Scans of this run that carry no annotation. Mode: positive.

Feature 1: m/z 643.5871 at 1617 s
#m/z, intensidade
625.4331, 1000
599.2758, 566
626.4310, 385
600.0485, 247
561.2991, 180
319.1300, 170
598.3140, 167
624.5893, 150
479.3726, 149
557.2701, 148

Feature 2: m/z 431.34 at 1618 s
#m/z, intensidade
413.2363, 1000
414.1823, 91
387.1162, 77
386.1441, 68
404.0298, 51
403.0704, 48
315.1664, 47
395.2870, 46
371.2467, 46
373.1135, 41

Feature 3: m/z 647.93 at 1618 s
#m/z, intensidade
629.3389, 1000
630.2722, 799
588.2543, 274
502.2546, 213
601.0646, 200
617.3582, 178
545.1566, 148
612.2038, 144
332.1564, 144
611.3751, 144

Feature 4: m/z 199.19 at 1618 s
#m/z, intensidade
181.0043, 1000
139.0523, 345
156.9595, 322
152.9952, 232
181.9902, 199
171.1123, 179
169.8911, 168
96.9433, 161
98.0326, 148
126.0350, 143

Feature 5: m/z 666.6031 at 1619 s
#m/z, intensidade
648.2776, 1000
649.2082, 468
610.3658, 205
477.2559, 171
478.2011, 158
621.4791, 144
494.2180, 143
574.3175, 142
483.0876, 142
530.3770, 140

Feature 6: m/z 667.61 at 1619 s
#m/z, intensidade
648.9918, 1000
649.6124, 875
650.2263, 682
624.2682, 381
420.1902, 288
625.9077, 242
603.3951, 240
623.0286, 230
506.3464, 215
345.2440, 212

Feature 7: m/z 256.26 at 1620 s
#m/z, intensidade
238.0974, 1000
239.1039, 376
228.1273, 368
229.0999, 335
102.0707, 280
214.0838, 264
215.0958, 259
87.9459, 247
115.9908, 226
196.0537, 195

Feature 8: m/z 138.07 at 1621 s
#m/z, intensidade
95.9601, 1000
96.8616, 709
109.9894, 619
121.0114, 353
119.9433, 253
111.1389, 147
109.0492, 109
83.8864, 72
67.0806, 61
95.0424, 41

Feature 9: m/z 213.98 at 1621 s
#m/z, intensidade
195.9458, 1000
168.0497, 788
172.9263, 732
186.0492, 504
195.0598, 364
172.1590, 357
182.0331, 273
197.1215, 265
158.0543, 250
154.1327, 199

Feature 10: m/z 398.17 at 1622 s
#m/z, intensidade
380.1740, 1000
338.2144, 251
381.1007, 216
354.2639, 144
362.2930, 134
298.1596, 120
366.2298, 94
339.0720, 92
379.2532, 91
273.1875, 85

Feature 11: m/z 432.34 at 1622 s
#m/z, intensidade
414.2020, 1000
391.2591, 439
415.1034, 315
389.1455, 194
404.1264, 118
374.0856, 96
408.7033, 96
405.3115, 95
344.0983, 92
387.2007, 85

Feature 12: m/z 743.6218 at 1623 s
#m/z, intensidade
726.3070, 1000
727.7427, 479
665.0687, 472
363.3108, 452
727.0828, 414
697.9043, 385
571.0903, 366
603.5994, 299
379.4461, 282
615.5015, 261

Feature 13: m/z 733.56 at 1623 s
#m/z, intensidade
715.3658, 1000
399.2323, 399
413.0483, 329
647.2106, 310
689.4070, 302
274.1877, 283
383.0338, 214
341.2080, 205
690.2975, 199
522.2741, 183

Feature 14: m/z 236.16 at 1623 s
#m/z, intensidade
218.1258, 1000
190.0642, 286
194.0737, 236
208.1058, 208
219.0276, 155
192.0339, 150
176.0538, 145
177.9985, 101
176.9718, 100
191.0450, 80

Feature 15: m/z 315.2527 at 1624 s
#m/z, intensidade
241.0796, 1000
184.9947, 180
259.0249, 129
297.0623, 45

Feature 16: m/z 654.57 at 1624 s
#m/z, intensidade
637.2359, 1000
636.1619, 923
383.3477, 479
619.4044, 465
593.4631, 341
595.5140, 209
575.2916, 185
574.2416, 184
524.3911, 150
613.1939, 148

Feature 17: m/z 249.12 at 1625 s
#m/z, intensidade
231.0293, 1000
220.9858, 187
232.0900, 187
205.1514, 181
204.0994, 169
230.1216, 158
190.1362, 145
203.0426, 133
206.0530, 116
207.1486, 111

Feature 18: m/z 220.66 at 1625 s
#m/z, intensidade
203.0610, 1000
202.1346, 691
204.1897, 449
177.9873, 302
192.0435, 254
177.0757, 244
179.1491, 232
176.0211, 200
193.0711, 190
174.9938, 158

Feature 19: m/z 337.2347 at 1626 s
#m/z, intensidade
319.0804, 1000
320.1539, 264
309.0023, 220
293.2247, 174
295.1777, 172
291.1558, 137
318.1478, 129
277.1429, 126
279.1410, 114
301.0906, 104

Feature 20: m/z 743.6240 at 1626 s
#m/z, intensidade
725.3285, 1000
726.2166, 510
699.2863, 423
697.1901, 398
683.2354, 396
387.1706, 378
686.3514, 265
714.2107, 260
700.2963, 229
711.2465, 224

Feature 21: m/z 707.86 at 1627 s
#m/z, intensidade
689.2277, 1000
690.2032, 791
664.2722, 531
671.1193, 431
644.9363, 274
672.5928, 263
409.1856, 263
373.0695, 237
650.1641, 223
663.2509, 218

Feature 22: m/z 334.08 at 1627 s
#m/z, intensidade
316.1677, 1000
315.2126, 306
288.0526, 211
317.2339, 196
302.1050, 176
306.1828, 154
290.1229, 121
274.0963, 120
272.1374, 113
292.0678, 112

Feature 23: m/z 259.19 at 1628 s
#m/z, intensidade
241.0500, 1000
231.1152, 130
242.0578, 125
217.0152, 97
200.1211, 86
216.1121, 73
240.2367, 68
215.1190, 57
214.0770, 53
218.1602, 51

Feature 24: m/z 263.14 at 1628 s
#m/z, intensidade
245.0851, 1000
244.1841, 436
246.0284, 284
235.1389, 195
219.0759, 167
217.0896, 143
221.0426, 133
218.1281, 124
220.1234, 124
204.1147, 116

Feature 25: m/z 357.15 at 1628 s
#m/z, intensidade
315.1967, 1000
339.0749, 810
338.2236, 524
340.2340, 515
333.1410, 312
313.2809, 260
297.1725, 232
329.2470, 206
314.1300, 205
311.1009, 205

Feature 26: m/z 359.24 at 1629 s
#m/z, intensidade
341.1603, 1000
342.2459, 520
313.1573, 268
315.2591, 232
317.2380, 213
314.1796, 200
300.1518, 186
331.3102, 177
301.1814, 165
327.0614, 164

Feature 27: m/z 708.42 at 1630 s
#m/z, intensidade
690.0323, 1000
691.2766, 692
671.8283, 588
672.3582, 470
665.3575, 400
576.4518, 372
636.2241, 331
663.9092, 291
681.0082, 278
453.1472, 263

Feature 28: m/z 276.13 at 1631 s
#m/z, intensidade
258.0901, 1000
248.1081, 236
232.1512, 222
230.1294, 192
259.1714, 170
216.1654, 154
231.1323, 124
234.1936, 109
218.1030, 106
217.1077, 106

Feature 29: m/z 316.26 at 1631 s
#m/z, intensidade
242.0545, 1000
298.1119, 959
240.9885, 318
299.0585, 213
272.1400, 198
270.1789, 186
186.0709, 158
260.0992, 156
288.1168, 119
271.1617, 113

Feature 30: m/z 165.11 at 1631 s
#m/z, intensidade
147.9978, 1000
123.9548, 660
147.0636, 227
137.0629, 199
122.9255, 190
122.0775, 116
82.9194, 107
150.1053, 49
109.0654, 43

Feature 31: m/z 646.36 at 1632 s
#m/z, intensidade
646.3686, 1000
628.3653, 260
629.3594, 227
627.5883, 203
530.8401, 173
601.0435, 109
609.9155, 107
618.1061, 106
567.9614, 98
530.0286, 97

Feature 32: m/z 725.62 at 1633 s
#m/z, intensidade
431.1299, 1000
707.4524, 667
623.6331, 236
681.2191, 166
435.1819, 156
708.5852, 150
390.8628, 144
445.0771, 138
682.2365, 132
646.4288, 130

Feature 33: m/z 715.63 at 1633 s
#m/z, intensidade
697.5598, 1000
678.7047, 355
657.4521, 294
469.1874, 249
696.7210, 241
354.2807, 219
655.4352, 215
692.4414, 210
683.3471, 199
569.5223, 190

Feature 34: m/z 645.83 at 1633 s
#m/z, intensidade
628.2134, 1000
627.4052, 919
601.3073, 561
357.1759, 542
517.1196, 498
586.3038, 486
529.1753, 399
629.2709, 372
602.3400, 345
603.1071, 265

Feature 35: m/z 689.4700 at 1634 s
#m/z, intensidade
671.3442, 1000
672.3607, 615
670.6255, 563
645.2303, 507
627.6163, 297
561.3256, 277
651.3034, 276
631.3760, 267
646.5501, 260
390.4659, 244

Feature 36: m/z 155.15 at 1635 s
#m/z, intensidade
72.9467, 1000
137.9659, 76
137.0075, 60
126.9135, 51
112.9352, 49

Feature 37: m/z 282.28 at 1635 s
#m/z, intensidade
265.1606, 1000
247.1509, 761
264.1272, 361
236.1679, 115
254.0157, 110
163.0910, 91
148.9931, 81
198.1534, 78
223.1174, 74
134.9824, 73

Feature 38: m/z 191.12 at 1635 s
#m/z, intensidade
163.0267, 1000
174.0250, 937
149.9509, 919
149.0259, 888
173.0632, 673
175.9456, 502
147.9962, 345
151.0632, 259
163.9654, 254
161.9373, 173

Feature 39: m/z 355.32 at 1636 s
#m/z, intensidade
313.2077, 1000
314.2110, 722
331.0291, 265
332.0649, 179
337.1653, 115
295.1992, 77
338.1053, 67
296.1778, 57

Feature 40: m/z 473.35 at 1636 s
#m/z, intensidade
431.1023, 1000
413.2374, 881
455.2032, 399
456.1844, 184
415.1199, 152
429.2794, 123
357.2897, 110
430.0911, 54
454.2794, 53
457.0649, 50

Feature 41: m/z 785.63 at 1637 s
#m/z, intensidade
683.1614, 1000
767.2513, 642
743.3142, 547
530.7365, 471
726.3636, 331
442.0722, 322
741.2135, 320
625.2817, 311
750.0328, 309
757.3377, 306

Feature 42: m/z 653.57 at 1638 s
#m/z, intensidade
383.1872, 1000
635.2759, 879
636.1338, 630
609.3518, 375
585.1470, 366
610.1507, 351
606.9995, 312
393.2924, 264
566.7800, 263
594.8268, 253

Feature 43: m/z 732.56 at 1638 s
#m/z, intensidade
714.2489, 1000
715.5701, 373
548.8153, 282
411.3826, 270
260.1833, 260
696.2789, 250
451.2477, 223
689.3343, 216
488.4988, 214
616.2972, 202

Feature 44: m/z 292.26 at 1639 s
#m/z, intensidade
219.1011, 1000
274.0970, 584
275.2003, 240
264.1548, 139
246.0556, 111
232.0767, 91
249.1769, 81
247.0773, 75
250.0719, 69
248.1320, 68

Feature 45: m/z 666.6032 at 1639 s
#m/z, intensidade
648.3661, 1000
625.2626, 462
551.2627, 382
612.4338, 344
630.1760, 342
286.8387, 313
507.1086, 305
521.2555, 288
597.5104, 281
358.1260, 246

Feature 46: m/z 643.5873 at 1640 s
#m/z, intensidade
625.3372, 1000
626.4062, 837
599.3538, 549
607.3003, 447
612.3088, 331
585.2783, 249
496.7946, 199
393.1248, 187
399.1049, 178
311.1647, 170

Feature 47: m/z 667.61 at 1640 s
#m/z, intensidade
650.3084, 1000
649.2059, 578
621.1793, 463
569.4391, 322
587.2375, 300
624.2906, 298
359.2100, 290
588.6493, 245
460.8786, 239
333.1805, 222

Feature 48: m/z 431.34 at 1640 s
#m/z, intensidade
413.2478, 1000
414.0990, 251
395.1812, 89
373.0919, 78
371.2207, 66
387.0888, 60
388.2853, 57
384.9123, 56
372.1202, 47
369.1994, 44

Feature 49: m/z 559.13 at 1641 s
#m/z, intensidade
541.2451, 1000
540.2393, 739
514.2692, 293
515.1028, 260
513.2491, 197
530.3658, 168
531.2866, 147
523.0037, 141
517.0191, 139
398.3311, 139

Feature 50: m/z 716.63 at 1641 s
#m/z, intensidade
698.3765, 1000
575.5224, 788
697.8053, 513
670.1189, 481
672.4082, 395
673.3838, 387
654.5685, 254
481.1647, 241
665.2832, 238
699.3489, 196

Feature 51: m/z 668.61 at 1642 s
#m/z, intensidade
650.1574, 1000
651.3558, 986
624.8265, 766
610.6594, 365
610.0516, 318
540.0991, 298
650.7181, 289
541.6223, 235
625.3785, 229
652.0663, 214

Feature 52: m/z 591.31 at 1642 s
#m/z, intensidade
573.1187, 1000
547.3184, 357
574.0779, 264
492.9772, 191
531.3160, 184
555.1675, 183
545.3485, 182
563.1555, 174
572.2651, 146
459.2486, 131

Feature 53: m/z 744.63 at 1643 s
#m/z, intensidade
726.4259, 1000
727.3047, 357
664.4806, 354
699.4463, 263
708.6762, 217
426.2283, 206
709.4296, 199
700.2444, 195
479.8527, 181
701.3966, 176

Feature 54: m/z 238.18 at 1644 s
#m/z, intensidade
220.1498, 1000
178.0903, 190
210.0713, 156
221.1009, 145
192.0376, 127
196.0119, 122
179.1229, 102
194.1365, 87
193.0390, 71
206.0315, 64

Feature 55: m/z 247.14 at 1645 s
#m/z, intensidade
229.0345, 1000
230.2146, 267
219.0763, 250
203.0302, 186
204.0889, 134
205.0595, 111
202.0385, 110
188.0667, 107
201.0633, 87
124.0390, 85

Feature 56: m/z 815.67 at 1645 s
#m/z, intensidade
757.3321, 1000
797.2636, 744
773.4672, 503
477.2603, 278
682.9578, 253
799.2299, 209
725.4578, 201
399.2695, 198
769.6494, 170
481.1893, 141

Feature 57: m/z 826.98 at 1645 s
#m/z, intensidade
826.9902, 1000
783.3577, 979
808.2642, 891
809.3201, 655
782.1627, 554
794.4801, 452
555.9780, 382
769.2455, 343
407.2178, 331
416.7836, 313

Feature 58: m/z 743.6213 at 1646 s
#m/z, intensidade
725.1772, 1000
726.2191, 207
685.1872, 170
699.1060, 164
615.5798, 122
727.6900, 117
525.3547, 115
706.6232, 101
540.1102, 98
519.3314, 89

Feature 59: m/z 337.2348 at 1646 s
#m/z, intensidade
319.0933, 1000
320.1049, 291
309.2429, 230
293.1563, 164
277.0257, 153
291.1119, 142
279.1734, 138
292.1129, 118
310.1155, 103
293.9344, 94

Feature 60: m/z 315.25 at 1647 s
#m/z, intensidade
241.0326, 1000
297.0977, 250
185.0518, 193
258.9910, 134
297.9954, 102
271.1388, 65
270.1014, 59
287.1559, 53
255.0581, 53
269.2147, 53

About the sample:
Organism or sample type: Spheciospongia vesparium
Instrument: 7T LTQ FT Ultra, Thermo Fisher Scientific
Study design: Dissolved organic matter in reef seawater was profiled to test how sponge metabolism changes its composition. Seawater entering (inhalant) and exiting (exhalent) two Caribbean sponge species was compared with off reef seawater.
Setting: near-shore hard bottom reef
Treatment: inhalant reef water
Method: reverse phase LC, positive ESI, FT-ICR
Material: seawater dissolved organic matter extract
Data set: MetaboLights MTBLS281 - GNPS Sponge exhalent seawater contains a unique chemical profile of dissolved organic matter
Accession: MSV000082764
